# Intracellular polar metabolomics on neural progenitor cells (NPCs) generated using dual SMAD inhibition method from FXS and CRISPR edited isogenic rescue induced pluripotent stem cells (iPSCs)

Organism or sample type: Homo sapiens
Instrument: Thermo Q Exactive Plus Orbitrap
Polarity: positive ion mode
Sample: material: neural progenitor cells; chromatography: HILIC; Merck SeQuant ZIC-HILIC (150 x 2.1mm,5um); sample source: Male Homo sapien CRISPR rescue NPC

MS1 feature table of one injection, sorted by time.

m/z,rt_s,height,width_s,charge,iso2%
293.134,644,7.9e4,9,-,-
212.084,644,7.6e4,58,-,-
617.696,644,6.9e4,22,-,-
141.121,644,4.7e4,26,-,-
105.074,644,4.6e4,30,-,-
277.103,645,3.3e5,12,-,-
309.165,645,2.3e5,19,-,-
259.092,645,2.1e5,10,-,-
184.097,645,4.3e4,14,-,-
263.087,647,4.6e5,16,-,-
635.141,647,1.5e5,10,-,-
118.082,647,1.1e5,63,-,-
484.116,647,6.9e4,12,-,-
308.082,647,6.8e4,12,-,-
703.645,647,6.5e4,20,-,-
209.092,647,6.0e4,130,-,-
177.095,647,5.1e4,10,-,-
141.102,648,6.1e5,160,-,-
669.078,648,7.4e4,19,-,-
180.113,648,7.2e4,124,-,-
112.095,648,6.3e4,111,-,-
192.138,648,4.8e4,20,-,-
309.075,649,3.6e5,13,-,-
291.064,649,1.2e5,10,-,-
259.021,649,7.6e4,12,-,-
268.118,649,5.5e4,55,-,-
268.089,649,5.4e4,140,-,-
120.081,649,5.0e4,10,-,-
388.342,649,4.9e4,17,-,-
156.102,649,4.6e4,37,-,-
236.139,649,4.5e4,10,-,-
282.119,649,4.5e4,16,-,-
181.061,649,4.3e4,7,-,-
278.247,649,3.8e4,17,-,-
245.077,651,2.7e5,10,-,-
328.069,651,1.3e5,9,-,-
231.061,651,9.4e4,10,-,-
271.053,651,9.3e4,9,-,-
134.045,651,5.7e4,9,-,-
129.055,651,5.5e4,108,-,-
531.970,652,5.1e4,50,-,-
148.087,652,4.9e4,36,-,-
98.984,652,4.4e4,10,-,-
115.095,652,3.6e4,13,-,-
212.105,654,7.9e4,32,-,-
280.048,654,7.3e4,10,-,-
295.059,654,6.9e4,11,-,-
119.035,654,4.9e4,30,-,-
139.106,655,7.6e4,135,-,-
97.040,655,4.6e4,13,-,-
180.044,655,4.0e4,23,-,-
100.040,655,3.7e4,14,-,-
97.029,657,9.3e4,12,-,-
506.959,657,7.7e4,29,-,-
166.046,657,6.7e4,63,-,-
549.970,657,5.8e4,9,-,-
127.050,657,5.7e4,29,-,-
182.023,657,5.5e4,24,-,-
103.087,657,5.5e4,91,-,-
187.144,657,5.1e4,17,-,-
164.128,658,5.3e5,24,1,-
506.943,658,3.3e5,16,1,17
523.971,658,1.1e5,17,-,-
375.223,658,9.0e4,11,-,-
604.921,658,8.6e4,17,-,-
618.448,658,6.2e4,13,-,-
705.793,658,6.0e4,22,-,-
101.060,658,4.0e4,13,-,-
188.115,660,1.5e5,14,-,-
530.033,660,6.1e4,16,-,-
347.149,660,5.6e4,16,-,-
206.102,660,5.2e4,14,-,-
561.968,660,5.2e4,14,-,-
274.040,660,4.9e4,9,-,-
133.079,660,4.8e4,46,-,-
150.091,660,3.4e4,13,-,-
547.971,661,2.7e5,16,1,-
321.075,661,1.8e5,11,-,-
256.030,661,1.3e5,16,-,-
264.071,661,1.1e5,13,-,-
161.128,661,1.1e5,26,-,-
136.056,661,8.7e4,53,-,-
144.102,661,8.7e4,39,-,-
524.955,661,7.0e4,13,-,-
298.187,661,5.8e4,17,-,-
383.217,661,5.2e4,42,-,-
544.942,661,5.0e4,13,-,-
297.056,662,1.1e5,14,-,-
309.129,662,5.8e4,10,-,-
425.139,664,6.2e4,9,-,-
142.106,664,4.8e4,32,-,-
354.007,664,4.2e4,9,-,-
272.185,664,3.6e4,11,-,-
400.969,665,8.9e4,13,-,-
91.054,665,7.9e4,6,-,-
362.984,665,6.1e4,14,-,-
136.057,665,6.1e4,14,-,-
411.124,667,1.4e5,10,-,-
341.003,667,7.7e4,14,-,-
306.082,667,6.5e4,10,-,-
166.064,667,4.6e4,16,-,-
365.207,667,4.1e4,9,-,-
147.068,667,3.6e4,14,-,-
163.098,667,3.3e4,14,-,-
322.992,668,2.5e5,19,-,-
118.082,668,8.5e4,36,-,-
712.077,670,8.6e4,11,-,-
277.061,670,5.6e4,24,-,-
206.067,670,3.9e4,19,-,-
606.083,671,1.6e5,10,-,-
823.928,671,6.8e4,16,-,-
89.060,671,4.4e4,40,-,-
278.247,671,4.1e4,13,-,-
122.086,671,4.0e4,13,-,-
349.124,672,9.2e4,13,-,-
618.448,672,8.7e4,12,-,-
120.081,672,6.4e4,32,-,-
206.102,672,4.5e4,46,-,-
136.057,672,4.4e4,10,-,-
128.107,672,3.8e4,20,-,-
208.133,672,3.4e4,17,-,-
126.066,674,5.0e4,58,-,-
178.105,674,4.5e4,19,-,-
151.086,675,3.0e5,137,-,-
183.132,675,7.6e4,72,-,-
196.116,675,6.2e4,62,-,-
152.082,675,5.1e4,27,-,-
621.819,675,4.9e4,22,-,-
353.047,677,4.2e5,12,1,-
118.082,677,8.4e4,35,-,-
617.696,677,7.9e4,19,-,-
307.059,677,6.9e4,12,-,-
71.061,677,3.7e4,14,-,-
505.959,678,1.2e5,19,-,-
212.103,678,7.3e4,75,-,-
233.655,678,6.2e4,19,-,-
296.045,678,4.8e4,23,-,-
158.129,678,4.6e4,68,-,-
417.376,678,4.5e4,32,-,-
130.123,678,4.5e4,16,-,-
429.278,678,4.2e4,12,-,-
208.108,678,3.8e4,13,-,-
133.101,678,3.8e4,23,-,-
351.150,680,2.7e5,11,-,-
823.593,680,7.1e4,19,-,-
156.065,680,3.4e4,13,-,-
223.165,680,3.3e4,14,-,-
263.087,681,3.3e5,11,-,-
328.075,681,9.7e4,10,-,-
259.190,681,5.7e4,53,-,-
150.112,681,4.4e4,65,-,-
227.102,681,4.1e4,13,-,-
712.006,681,3.4e4,7,-,-
132.077,683,2.1e5,7,-,-
182.092,683,6.9e4,144,-,-
143.118,683,6.2e4,92,-,-
114.078,683,5.9e4,105,-,-
220.647,683,5.4e4,12,-,-
154.097,683,4.2e4,29,-,-
210.133,683,3.3e4,14,-,-
162.112,684,2.9e5,101,-,-
194.129,684,2.8e5,78,-,-
144.138,684,2.3e5,27,-,-
212.139,684,2.1e5,88,-,-
87.044,684,2.1e5,7,-,-
155.154,684,2.0e5,9,-,-
230.150,684,1.3e5,10,-,-
245.059,684,5.5e4,38,-,-
234.133,684,4.7e4,20,-,-
122.096,684,4.1e4,38,-,-
128.143,684,3.7e4,17,-,-
196.097,684,3.6e4,10,-,-
237.163,684,3.5e4,10,-,-
75.058,684,3.4e4,6,-,-
158.117,684,3.4e4,9,-,-
193.097,685,1.2e5,121,-,-
250.051,685,1.1e5,68,-,-
136.067,685,7.2e4,22,-,-
142.050,685,7.0e4,108,-,-
168.138,685,3.9e4,27,-,-
333.168,685,3.6e4,9,-,-
178.072,687,4.7e4,35,-,-
172.169,687,3.8e4,14,-,-
792.126,688,5.2e4,13,-,-
118.090,690,9.1e4,61,-,-
192.138,690,4.3e4,17,-,-
174.102,691,1.2e5,91,-,-
179.154,691,1.0e5,32,-,-
349.124,691,1.0e5,10,-,-
178.105,691,9.1e4,22,-,-
156.042,691,8.2e4,74,-,-
184.108,691,7.2e4,115,-,-
993.703,691,6.2e4,10,-,-
150.055,691,4.7e4,58,-,-
208.108,691,3.8e4,12,-,-
118.091,693,9.6e4,131,-,-
383.217,693,6.2e4,46,-,-
618.449,693,6.0e4,13,-,-
446.083,694,6.5e4,12,-,-
123.060,694,4.9e4,12,-,-
